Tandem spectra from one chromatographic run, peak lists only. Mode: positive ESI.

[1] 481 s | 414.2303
[
109.1501; I=90
129.0866; I=67
139.0207; I=69
192.1272; I=61
225.2145; I=87
231.2388; I=60
255.2140; I=116
279.0606; I=176
282.0994; I=166
284.1524; I=110
301.1483; I=666
302.1899; I=137
310.3675; I=65
311.2987; I=78
326.3600; I=121
327.1111; I=180
328.9957; I=612
329.9689; I=92
345.0572; I=103
350.8750; I=175
352.0351; I=90
354.0308; I=132
355.1932; I=59
356.1989; I=129
357.1199; I=745
369.3127; I=61
371.9318; I=89
372.9873; I=70
378.1407; I=261
379.2006; I=88
380.2917; I=77
382.2758; I=61
385.2389; I=75
395.4430; I=359
396.2796; I=715
397.1792; I=999
]

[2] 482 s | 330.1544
[
97.0598; I=26
107.9529; I=60
145.1241; I=28
161.1264; I=30
165.1601; I=58
169.0834; I=97
175.0709; I=29
181.1164; I=26
186.0891; I=221
187.1942; I=34
197.1637; I=21
207.1597; I=999
209.1807; I=38
211.9428; I=19
223.1405; I=22
236.1889; I=40
238.2330; I=45
245.0601; I=84
252.0001; I=29
253.1324; I=32
254.2196; I=49
255.1998; I=89
256.1637; I=27
258.2484; I=47
268.3151; I=500
270.1871; I=140
271.2775; I=26
272.1474; I=191
284.3130; I=114
288.2475; I=22
288.9799; I=19
295.2939; I=68
296.2681; I=24
303.2029; I=51
312.3062; I=383
313.1669; I=360
]

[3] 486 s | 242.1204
[
81.1050; I=17
96.0878; I=35
142.1121; I=41
150.1678; I=86
153.1181; I=69
157.0333; I=11
182.1863; I=281
184.0490; I=29
196.2047; I=49
199.9574; I=107
205.9810; I=35
207.2256; I=26
211.1303; I=22
213.0514; I=35
224.1569; I=999
225.1667; I=281
]

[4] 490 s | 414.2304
[
145.0879; I=51
181.1201; I=65
185.9976; I=51
191.1367; I=54
252.2253; I=90
255.1334; I=112
270.2145; I=57
277.9321; I=63
283.1473; I=94
301.1064; I=863
302.1805; I=345
310.1597; I=61
312.8134; I=58
326.2068; I=51
327.8143; I=83
328.9422; I=535
329.9454; I=136
334.3181; I=59
350.7794; I=147
354.1454; I=137
355.1044; I=126
356.0631; I=101
357.1351; I=999
361.2268; I=95
368.2273; I=83
371.0246; I=90
373.1122; I=59
378.2055; I=82
380.2639; I=62
381.2871; I=63
382.2239; I=56
384.9247; I=64
395.2787; I=285
396.2074; I=825
397.2671; I=704
405.9113; I=169
]

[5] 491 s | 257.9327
[
101.0064; I=45
127.0236; I=60
127.9873; I=16
129.0952; I=44
130.0542; I=16
139.0890; I=29
139.9982; I=20
141.1129; I=46
145.1624; I=30
147.0204; I=40
153.1624; I=44
155.1467; I=68
168.1442; I=90
171.1818; I=27
180.9202; I=82
184.1557; I=55
197.1359; I=156
199.8253; I=71
201.0308; I=61
202.2006; I=94
211.0454; I=38
215.1848; I=149
216.2284; I=40
217.0318; I=113
223.0935; I=26
224.2123; I=25
230.0848; I=57
240.3032; I=464
241.2304; I=999
249.1655; I=30
]

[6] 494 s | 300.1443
[
109.0335; I=17
124.1469; I=44
125.0216; I=72
137.0762; I=58
139.1214; I=22
140.0006; I=27
152.0387; I=35
165.0071; I=24
166.0760; I=94
168.2106; I=373
170.1794; I=31
177.0092; I=71
179.9576; I=150
184.0390; I=181
198.1261; I=87
201.0857; I=26
202.0563; I=93
204.8721; I=18
207.1091; I=18
222.1386; I=35
226.0216; I=25
227.2142; I=62
240.1934; I=193
241.1061; I=92
242.0320; I=70
251.2545; I=21
254.0125; I=301
255.1448; I=162
259.1053; I=170
260.0269; I=61
265.0001; I=24
266.1761; I=115
267.9731; I=75
277.2491; I=51
282.1718; I=549
283.2271; I=999
]

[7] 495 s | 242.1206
[
81.0566; I=95
84.0126; I=15
87.9554; I=54
96.0521; I=20
98.0481; I=26
105.9580; I=15
112.1237; I=15
115.1085; I=23
127.0194; I=15
140.9615; I=55
141.9861; I=24
143.8375; I=64
154.0854; I=84
166.1932; I=28
168.0092; I=31
169.1040; I=63
170.2104; I=78
178.1901; I=56
182.0664; I=409
183.1314; I=104
184.0133; I=89
195.2336; I=161
196.1432; I=133
201.1163; I=85
205.1993; I=45
206.1930; I=59
211.0889; I=29
215.0577; I=20
223.1414; I=160
223.9960; I=999
225.1035; I=208
]

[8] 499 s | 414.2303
[
99.0829; I=66
168.9751; I=74
208.9701; I=82
211.9489; I=70
230.0588; I=66
241.1924; I=95
255.1592; I=120
269.8731; I=141
277.9514; I=264
281.1506; I=165
282.1211; I=79
284.2090; I=104
301.1702; I=512
314.2896; I=82
316.1884; I=96
322.2610; I=110
325.3671; I=70
326.2479; I=99
327.0443; I=239
328.9991; I=266
330.0141; I=186
339.2450; I=102
340.2374; I=126
351.0332; I=307
354.1892; I=245
356.2811; I=170
357.0930; I=970
369.1860; I=74
373.1105; I=120
378.0689; I=139
379.2585; I=312
395.3447; I=435
396.3302; I=959
397.2600; I=999
397.9540; I=67
405.8545; I=77
]

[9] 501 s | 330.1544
[
99.0561; I=22
119.9950; I=15
123.1048; I=59
145.1516; I=60
147.0854; I=24
163.0512; I=19
186.1180; I=141
187.1754; I=15
188.0227; I=63
193.1476; I=29
197.8508; I=20
206.2141; I=20
207.0988; I=999
207.8398; I=40
211.2704; I=26
218.2748; I=18
228.2565; I=21
237.0531; I=22
248.1144; I=29
249.0995; I=48
254.1968; I=72
258.0555; I=31
266.2955; I=22
267.1969; I=23
268.2689; I=318
269.3313; I=141
270.1407; I=73
285.2813; I=29
286.2232; I=29
287.2142; I=15
289.3389; I=33
294.2523; I=27
295.2954; I=67
312.3406; I=154
313.2690; I=175
324.9914; I=36
]

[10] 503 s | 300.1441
[
106.0324; I=59
110.9798; I=38
125.0314; I=111
140.9663; I=88
151.1948; I=26
156.1844; I=27
170.8714; I=67
184.0370; I=23
194.1719; I=26
200.0542; I=133
206.1113; I=26
209.0027; I=99
211.0975; I=26
212.0024; I=46
213.9313; I=129
215.1466; I=35
222.1078; I=64
225.1444; I=58
229.1002; I=41
235.8839; I=30
237.1711; I=62
238.1557; I=51
239.2603; I=137
239.9731; I=522
241.0280; I=129
242.0934; I=114
243.0247; I=39
252.1761; I=90
254.2012; I=63
255.3162; I=148
256.9503; I=135
264.0500; I=31
269.2462; I=98
272.2937; I=36
282.1429; I=999
283.2140; I=828
]

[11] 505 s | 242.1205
[
74.1002; I=33
81.0917; I=176
111.0067; I=47
112.0211; I=25
121.0820; I=21
128.1446; I=14
139.0051; I=18
140.1762; I=63
142.0904; I=33
147.0903; I=45
152.0714; I=35
154.9880; I=110
156.1802; I=80
159.8385; I=36
164.9962; I=44
169.1613; I=23
172.9161; I=27
180.9640; I=27
182.0784; I=592
183.9186; I=47
196.0127; I=390
197.0991; I=65
199.8322; I=516
205.1557; I=60
206.0949; I=74
207.0424; I=77
211.0031; I=37
214.0435; I=62
215.0988; I=17
224.1161; I=999
225.1834; I=514
]

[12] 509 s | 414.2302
[
107.9044; I=64
109.1207; I=86
127.1021; I=81
139.1273; I=65
224.1161; I=83
237.8210; I=62
267.0893; I=100
268.1804; I=76
268.9868; I=62
277.9585; I=84
282.0663; I=78
283.1969; I=78
288.1943; I=142
301.0565; I=999
302.1528; I=416
313.7342; I=103
315.1331; I=77
325.2725; I=130
326.3651; I=162
327.0813; I=91
328.8628; I=633
329.9286; I=229
337.2922; I=69
340.1565; I=164
351.0645; I=193
354.0504; I=294
355.0263; I=137
357.1297; I=797
368.0966; I=93
372.1330; I=140
377.9676; I=206
379.0804; I=189
385.8273; I=86
395.3542; I=305
396.2262; I=882
397.1828; I=915
]

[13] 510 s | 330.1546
[
97.1263; I=22
124.8584; I=29
144.9554; I=32
147.1830; I=27
162.1353; I=23
167.0710; I=29
169.0321; I=23
173.1713; I=23
177.0815; I=24
186.0106; I=226
187.0868; I=58
196.2301; I=23
207.0598; I=999
212.2576; I=40
238.7686; I=30
244.8716; I=85
251.0413; I=30
254.1676; I=87
254.9635; I=48
256.1004; I=69
258.1579; I=82
268.1483; I=278
269.2240; I=105
270.1708; I=62
272.1509; I=93
279.2963; I=25
284.2202; I=54
287.1866; I=30
288.9687; I=36
289.8700; I=38
294.9492; I=109
298.1883; I=31
300.1231; I=53
302.1534; I=37
312.2042; I=157
313.1718; I=312
]

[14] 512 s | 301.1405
[
125.0648; I=13
127.0275; I=13
150.1393; I=15
159.1846; I=56
160.1155; I=33
165.1766; I=29
167.1354; I=39
171.1400; I=21
184.9868; I=11
201.0715; I=18
223.1489; I=41
227.1006; I=15
231.2256; I=28
240.1817; I=999
241.2466; I=39
245.1198; I=97
255.0733; I=13
257.1013; I=12
265.1009; I=11
269.0107; I=27
283.1500; I=189
301.1366; I=967
]

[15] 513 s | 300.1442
[
97.0539; I=167
106.0435; I=22
109.9451; I=107
124.9987; I=56
127.0035; I=63
156.0161; I=68
157.1675; I=105
164.0533; I=37
165.0895; I=106
168.1668; I=82
185.2257; I=80
199.1215; I=22
201.8314; I=60
206.9123; I=48
212.1080; I=70
215.0017; I=258
216.0094; I=36
221.2537; I=43
222.1228; I=29
226.9992; I=33
228.1466; I=37
239.2717; I=26
241.1653; I=26
242.2236; I=25
243.1939; I=53
251.0456; I=18
252.7451; I=45
254.2400; I=250
258.1449; I=86
263.7585; I=32
265.1842; I=114
268.1733; I=183
272.2952; I=169
282.3136; I=402
283.1573; I=999
]

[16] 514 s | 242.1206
[
80.9306; I=88
95.0335; I=31
98.1283; I=54
108.0230; I=16
121.1214; I=24
122.9625; I=24
124.0208; I=12
126.0261; I=84
137.1692; I=30
142.1397; I=208
144.1699; I=42
153.8762; I=87
155.1464; I=60
158.1230; I=32
164.9436; I=41
170.0173; I=13
182.0695; I=758
183.0005; I=30
184.1344; I=159
198.1485; I=73
199.8513; I=161
201.7632; I=69
207.0476; I=27
210.0893; I=64
212.0572; I=40
213.2066; I=27
224.0978; I=999
225.1816; I=350
]

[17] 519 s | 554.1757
[
146.9863; I=39
236.0985; I=56
237.1725; I=92
250.0947; I=93
308.1582; I=52
313.2962; I=288
354.1998; I=38
357.2193; I=42
366.2407; I=66
371.1699; I=246
383.0404; I=58
395.2064; I=53
417.9767; I=87
430.2778; I=46
440.3261; I=40
456.0739; I=56
461.3168; I=46
465.2246; I=56
469.0256; I=373
469.9639; I=147
473.3987; I=42
476.5121; I=42
479.1786; I=67
491.2068; I=143
494.2201; I=237
495.3109; I=132
496.2547; I=159
498.0660; I=65
501.4350; I=99
518.5234; I=82
519.4671; I=306
520.3217; I=57
526.1819; I=46
535.5778; I=284
536.5267; I=263
537.3903; I=999
]

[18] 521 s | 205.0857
[
104.0706; I=74
205.0859; I=999
]

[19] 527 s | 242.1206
[
60.0126; I=12
67.0863; I=82
87.9313; I=25
105.1178; I=26
115.1140; I=46
121.0206; I=64
125.1332; I=30
140.1706; I=44
142.1353; I=12
154.0182; I=33
171.0225; I=33
172.0674; I=24
179.1768; I=26
181.0750; I=140
182.0179; I=519
183.0374; I=308
183.9953; I=102
194.1290; I=31
195.9528; I=100
198.1333; I=18
200.0433; I=24
201.1468; I=81
207.0332; I=55
208.2075; I=57
213.2533; I=72
224.1357; I=999
]

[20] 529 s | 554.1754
[
255.2485; I=106
313.2220; I=390
314.2608; I=170
338.2845; I=62
343.2036; I=80
366.2209; I=63
368.3017; I=86
381.2145; I=81
411.2300; I=74
418.2241; I=190
425.4692; I=72
429.1699; I=59
435.3458; I=63
438.6516; I=83
439.3390; I=90
456.0330; I=87
465.1570; I=79
466.2939; I=103
469.0542; I=169
475.2432; I=55
481.4400; I=75
491.4621; I=183
493.4179; I=104
494.3059; I=259
495.1881; I=193
496.2703; I=234
497.2125; I=74
501.1890; I=77
509.3782; I=157
518.5114; I=65
519.3990; I=496
534.6962; I=55
535.7933; I=156
536.5209; I=522
537.5259; I=999
545.9207; I=68
]

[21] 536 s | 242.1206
[
73.9211; I=87
105.9512; I=168
111.1103; I=39
111.9350; I=25
117.0439; I=48
119.0287; I=43
119.9007; I=30
125.0952; I=57
138.1831; I=70
140.0538; I=214
142.1214; I=49
143.0232; I=59
149.0186; I=19
149.9483; I=40
152.1126; I=21
153.0850; I=67
156.0281; I=51
156.8889; I=43
163.9954; I=73
169.0900; I=235
170.8944; I=108
178.2284; I=113
181.0385; I=54
182.0930; I=539
183.0508; I=133
189.1560; I=34
196.1279; I=215
198.8265; I=38
200.2576; I=78
206.0854; I=168
206.9754; I=115
214.1819; I=31
215.2339; I=61
224.0947; I=999
225.1307; I=214
228.1041; I=57
]

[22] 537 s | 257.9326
[
119.0239; I=15
124.9410; I=53
131.0367; I=53
137.0564; I=20
145.0474; I=21
147.1066; I=43
149.1848; I=31
150.9053; I=77
155.0846; I=28
156.1338; I=35
159.1277; I=14
161.0256; I=16
170.0606; I=43
172.0555; I=16
178.8663; I=42
179.9565; I=82
181.8076; I=29
186.1924; I=38
187.1875; I=55
188.9555; I=33
196.9458; I=17
198.1027; I=158
204.8916; I=20
210.0810; I=19
210.8001; I=31
211.9521; I=69
215.0872; I=283
216.1825; I=86
222.1833; I=16
223.2729; I=20
226.2247; I=19
229.2563; I=44
230.1895; I=65
240.2505; I=714
241.2478; I=999
242.0255; I=21
]

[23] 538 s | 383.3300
[
107.0490; I=59
122.9708; I=46
137.0818; I=46
145.1836; I=65
146.9943; I=38
157.0307; I=123
163.0489; I=82
164.1608; I=52
165.1601; I=37
179.1401; I=46
211.1506; I=85
225.2037; I=50
243.3011; I=49
247.2692; I=99
251.2502; I=95
253.1526; I=149
254.1532; I=43
257.2013; I=43
265.2904; I=46
269.2419; I=38
271.2697; I=168
285.1105; I=50
295.3221; I=45
299.1488; I=76
301.2938; I=190
309.2937; I=57
319.8855; I=48
323.0823; I=230
324.1711; I=44
327.1250; I=59
337.2276; I=38
347.2805; I=51
351.2693; I=44
355.3874; I=43
365.2965; I=999
366.3683; I=172
]

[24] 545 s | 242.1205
[
81.0469; I=101
99.0001; I=20
109.8645; I=53
111.0871; I=124
115.1497; I=76
123.1588; I=26
128.0274; I=34
137.0006; I=14
142.1677; I=62
145.1264; I=23
147.9935; I=23
152.9757; I=57
154.1610; I=81
164.1760; I=35
165.1847; I=109
168.1414; I=79
168.9198; I=156
175.9155; I=36
181.0858; I=84
182.0706; I=324
183.0338; I=66
184.1622; I=46
192.9153; I=21
197.0672; I=112
197.9937; I=34
199.1517; I=54
200.1164; I=479
211.9516; I=39
213.2023; I=128
214.1281; I=14
222.1617; I=45
224.1712; I=999
225.2367; I=685
226.2742; I=23
232.1716; I=31
]

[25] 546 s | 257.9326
[
79.0179; I=34
102.9308; I=46
111.0283; I=69
111.9409; I=70
123.1032; I=34
125.0961; I=26
129.0526; I=40
131.0041; I=102
136.1062; I=20
137.0490; I=80
138.0177; I=30
140.1285; I=69
143.0218; I=29
147.1779; I=17
153.1404; I=96
159.1291; I=18
161.0207; I=35
169.1843; I=94
175.1021; I=21
180.1884; I=61
183.1821; I=17
186.0376; I=84
188.0664; I=24
199.1419; I=99
200.2504; I=108
211.1247; I=82
214.1946; I=60
215.1457; I=180
216.2406; I=91
223.1674; I=57
226.0696; I=104
228.2714; I=32
229.1241; I=81
230.1969; I=186
237.2874; I=45
241.1864; I=999
]

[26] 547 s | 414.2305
[
88.0778; I=64
101.8543; I=70
129.0360; I=94
150.0272; I=68
164.9171; I=97
178.0075; I=67
209.0412; I=77
223.0157; I=65
255.1525; I=109
256.1744; I=63
268.3256; I=58
277.7491; I=171
300.1642; I=107
301.1594; I=442
302.0552; I=202
309.0814; I=65
311.3030; I=169
327.0676; I=60
328.9490; I=571
329.8958; I=143
337.1984; I=66
340.2115; I=62
350.8109; I=164
353.7628; I=109
355.0308; I=229
356.3651; I=130
357.1412; I=641
369.3223; I=99
369.9823; I=75
371.2142; I=60
373.2482; I=101
379.2020; I=198
395.4601; I=416
396.2911; I=720
397.2355; I=999
406.2258; I=59
]

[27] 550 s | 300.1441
[
98.0341; I=16
100.1140; I=30
106.0239; I=126
110.0586; I=47
115.0928; I=40
154.1051; I=117
164.9887; I=42
176.0655; I=35
197.8758; I=24
203.0025; I=48
212.1839; I=62
215.1263; I=78
240.1914; I=142
241.0914; I=188
242.0653; I=71
245.0215; I=71
255.2761; I=41
265.0923; I=109
272.3229; I=303
283.2180; I=999
]

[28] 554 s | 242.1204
[
81.0059; I=42
88.0507; I=81
99.1207; I=61
101.0303; I=71
102.1246; I=18
108.1077; I=28
121.0649; I=17
123.1212; I=116
123.9514; I=27
124.8567; I=20
129.0221; I=38
135.1179; I=66
139.0537; I=72
144.8335; I=61
152.0045; I=43
154.0887; I=40
155.2018; I=102
169.0748; I=147
181.1355; I=95
182.1905; I=572
183.0975; I=87
184.1990; I=29
185.0109; I=30
188.9511; I=22
193.0337; I=40
195.8936; I=66
197.0879; I=96
200.1628; I=305
200.8873; I=25
206.2451; I=180
208.8976; I=52
224.2359; I=999
225.1547; I=492
225.9825; I=19
237.7944; I=43
]

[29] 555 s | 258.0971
[
80.9080; I=24
94.0851; I=25
99.0535; I=14
109.0801; I=31
110.0022; I=28
120.9399; I=45
128.0333; I=74
137.0621; I=12
138.9894; I=43
141.9871; I=33
152.1543; I=29
154.0842; I=45
158.0747; I=20
163.0741; I=119
167.9188; I=84
174.1693; I=14
183.0776; I=25
186.0357; I=31
197.0116; I=20
197.9583; I=150
198.9958; I=157
199.8568; I=41
211.0183; I=40
212.1544; I=73
213.0594; I=24
214.0697; I=14
214.8565; I=36
216.0492; I=29
217.0879; I=93
219.8938; I=45
221.0738; I=30
222.1067; I=43
225.0089; I=23
230.1442; I=123
240.2332; I=456
241.0899; I=999
]

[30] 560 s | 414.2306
[
88.1214; I=128
123.0904; I=75
137.9796; I=68
138.9840; I=77
170.2048; I=78
196.0337; I=91
210.9286; I=71
255.0452; I=76
256.0714; I=65
278.8566; I=133
282.1432; I=94
284.0818; I=83
297.1446; I=115
299.9966; I=56
301.0182; I=740
302.0648; I=179
325.1771; I=69
326.9006; I=116
328.7641; I=541
329.8169; I=195
332.0295; I=61
350.6850; I=229
351.9024; I=77
353.8606; I=133
354.9696; I=60
356.1970; I=179
357.0565; I=898
357.9631; I=102
377.8580; I=134
379.1879; I=314
382.1428; I=78
385.8905; I=55
395.3770; I=334
396.2309; I=891
397.1997; I=999
405.9315; I=93
]

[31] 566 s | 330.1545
[
93.0166; I=26
97.1145; I=28
99.9567; I=33
108.0009; I=24
110.0797; I=21
113.0303; I=20
145.0615; I=94
151.0282; I=20
186.0281; I=227
187.0332; I=26
201.1688; I=29
204.0827; I=28
207.0030; I=999
213.2227; I=29
239.1709; I=37
240.1271; I=19
244.9701; I=138
252.2539; I=39
252.9937; I=41
254.1288; I=40
254.9149; I=48
256.1806; I=38
258.0643; I=71
267.1823; I=21
268.1920; I=282
269.2191; I=226
270.0762; I=165
272.1954; I=130
284.3023; I=35
287.2195; I=60
288.0472; I=49
288.8100; I=19
295.0589; I=31
302.1864; I=31
312.1203; I=213
313.1274; I=301
]

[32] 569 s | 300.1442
[
100.9888; I=120
110.9443; I=40
113.0567; I=172
114.9661; I=45
117.9921; I=61
121.1144; I=92
143.0581; I=84
151.0211; I=43
164.9198; I=254
167.1025; I=142
167.9823; I=92
169.1886; I=107
170.9506; I=76
171.9545; I=66
175.1761; I=91
186.0850; I=128
194.0347; I=44
195.0132; I=152
199.0174; I=136
199.9433; I=73
210.9705; I=79
212.1454; I=107
228.1519; I=94
237.2190; I=200
238.0916; I=98
239.2519; I=57
242.0774; I=49
245.2362; I=137
249.0018; I=93
254.2138; I=182
255.0387; I=113
258.1817; I=494
259.2485; I=37
265.0898; I=322
282.2719; I=999
283.1867; I=391
]

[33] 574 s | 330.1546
[
81.0320; I=37
109.1361; I=30
123.0160; I=58
127.9333; I=28
137.0883; I=51
138.0158; I=27
145.1523; I=102
146.1607; I=27
172.7944; I=35
183.0357; I=96
186.1242; I=360
187.0680; I=59
201.2228; I=26
207.1349; I=999
209.2493; I=31
225.2118; I=29
228.2745; I=40
238.0094; I=49
239.7736; I=38
245.1136; I=120
246.1097; I=43
253.0806; I=106
254.0312; I=89
256.3033; I=48
258.2053; I=34
267.3040; I=38
269.2653; I=97
270.1566; I=38
271.0873; I=127
272.0555; I=149
275.2781; I=45
283.3415; I=68
284.1765; I=138
295.1718; I=153
312.2193; I=185
313.2144; I=279
]

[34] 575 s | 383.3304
[
97.1291; I=47
107.1213; I=45
120.9622; I=42
135.0212; I=67
137.0716; I=104
143.1088; I=63
145.0507; I=42
157.0984; I=143
163.1481; I=71
183.0826; I=66
187.2368; I=46
213.1436; I=44
223.1874; I=45
239.1530; I=56
241.1062; I=45
243.2953; I=64
245.2737; I=41
247.2209; I=76
251.2091; I=51
253.2673; I=117
267.1407; I=50
270.8528; I=56
273.3245; I=53
285.2443; I=54
295.2316; I=104
299.1842; I=77
301.2116; I=117
309.3809; I=101
323.1609; I=312
325.2649; I=41
327.2099; I=82
337.2505; I=58
340.9982; I=50
347.2138; I=107
365.2744; I=999
366.3225; I=273
]

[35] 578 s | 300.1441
[
101.0983; I=57
119.0290; I=42
125.0108; I=30
126.9901; I=149
132.8298; I=49
143.1286; I=66
154.0096; I=89
155.0531; I=65
168.1149; I=227
175.0869; I=56
179.0273; I=43
180.9790; I=82
184.0766; I=41
193.1994; I=103
196.1508; I=158
212.1114; I=212
213.1105; I=69
214.1680; I=63
224.0515; I=19
236.0195; I=30
237.1951; I=61
239.0182; I=109
240.1688; I=228
242.2197; I=131
245.0674; I=304
246.2051; I=24
255.1471; I=78
257.2368; I=34
258.0154; I=75
259.1228; I=26
264.0779; I=86
266.0976; I=97
272.2071; I=137
282.2264; I=791
283.1692; I=999
283.9449; I=65
]

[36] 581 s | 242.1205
[
81.1059; I=137
98.1261; I=28
99.0885; I=11
111.9833; I=114
124.0782; I=53
129.1470; I=84
138.1046; I=20
140.1138; I=60
142.1701; I=80
149.1049; I=30
151.9915; I=51
160.1205; I=44
161.9302; I=97
169.1072; I=26
181.0100; I=44
183.1787; I=174
189.2280; I=255
196.1855; I=208
199.9976; I=277
200.9526; I=121
206.1687; I=89
213.2211; I=67
224.1180; I=999
225.2287; I=687
226.2863; I=34
]

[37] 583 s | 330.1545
[
108.0188; I=19
121.0988; I=23
124.0926; I=30
133.1405; I=29
137.1189; I=74
146.0753; I=25
149.1876; I=37
168.9772; I=42
183.1386; I=40
186.0441; I=231
186.9151; I=72
188.0173; I=28
193.1892; I=36
196.8471; I=17
198.1678; I=17
207.0829; I=999
208.1568; I=18
212.0636; I=25
234.1275; I=17
238.2581; I=22
245.1476; I=116
252.0134; I=41
253.1033; I=90
254.0857; I=52
255.1384; I=25
256.1013; I=89
269.6999; I=183
271.1633; I=97
284.2249; I=110
311.6663; I=151
312.3809; I=135
313.0543; I=266
313.7755; I=41
315.1777; I=20
320.8007; I=28
328.0942; I=26
]

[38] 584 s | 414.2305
[
140.0187; I=69
170.9479; I=152
187.0009; I=65
195.2298; I=72
224.1621; I=74
228.2690; I=74
239.1063; I=93
253.0117; I=102
255.1038; I=113
269.2956; I=82
277.8861; I=269
282.0578; I=124
283.9704; I=92
300.1449; I=65
301.1773; I=794
302.1494; I=289
303.1995; I=134
311.1829; I=187
324.2007; I=68
326.0861; I=104
326.9518; I=145
328.8258; I=245
329.8484; I=123
332.7280; I=65
340.0621; I=114
351.0093; I=260
354.1405; I=152
356.1688; I=64
357.0993; I=999
372.0176; I=149
377.9145; I=118
379.2255; I=143
395.3845; I=236
396.2476; I=956
397.2406; I=882
405.8783; I=164
]

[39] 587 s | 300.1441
[
93.0817; I=55
113.9935; I=31
140.0023; I=137
145.1093; I=60
148.8477; I=57
150.0148; I=38
153.0954; I=138
167.2150; I=36
168.0786; I=123
169.0247; I=33
174.0560; I=62
181.1617; I=69
205.2257; I=26
210.2447; I=40
211.1488; I=76
212.0529; I=158
215.1021; I=49
226.2039; I=52
258.1674; I=118
264.8635; I=45
268.2307; I=22
272.1830; I=126
282.3296; I=633
283.3339; I=999
]

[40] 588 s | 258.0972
[
71.0060; I=11
84.0814; I=29
100.0550; I=66
106.9554; I=25
111.1275; I=44
116.0901; I=12
119.0895; I=15
120.1365; I=12
121.0455; I=16
124.0257; I=16
128.0225; I=34
130.1479; I=52
140.0137; I=17
142.9311; I=12
149.1741; I=20
169.0151; I=22
170.1577; I=25
172.0346; I=34
184.9828; I=126
186.2014; I=153
188.0803; I=25
196.2260; I=86
197.9604; I=133
199.0120; I=24
200.0541; I=26
205.1189; I=40
209.1761; I=93
212.1224; I=43
213.1205; I=119
216.0535; I=69
217.2338; I=22
229.2541; I=28
230.1916; I=113
235.1015; I=12
240.1084; I=552
241.1846; I=999
]

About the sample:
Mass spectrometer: LTQ Velos ETD
Study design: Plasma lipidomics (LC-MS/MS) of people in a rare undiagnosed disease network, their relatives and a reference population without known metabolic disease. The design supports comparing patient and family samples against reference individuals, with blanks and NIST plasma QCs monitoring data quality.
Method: LC-MS/MS lipidomics positive mode
Run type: blank
Project: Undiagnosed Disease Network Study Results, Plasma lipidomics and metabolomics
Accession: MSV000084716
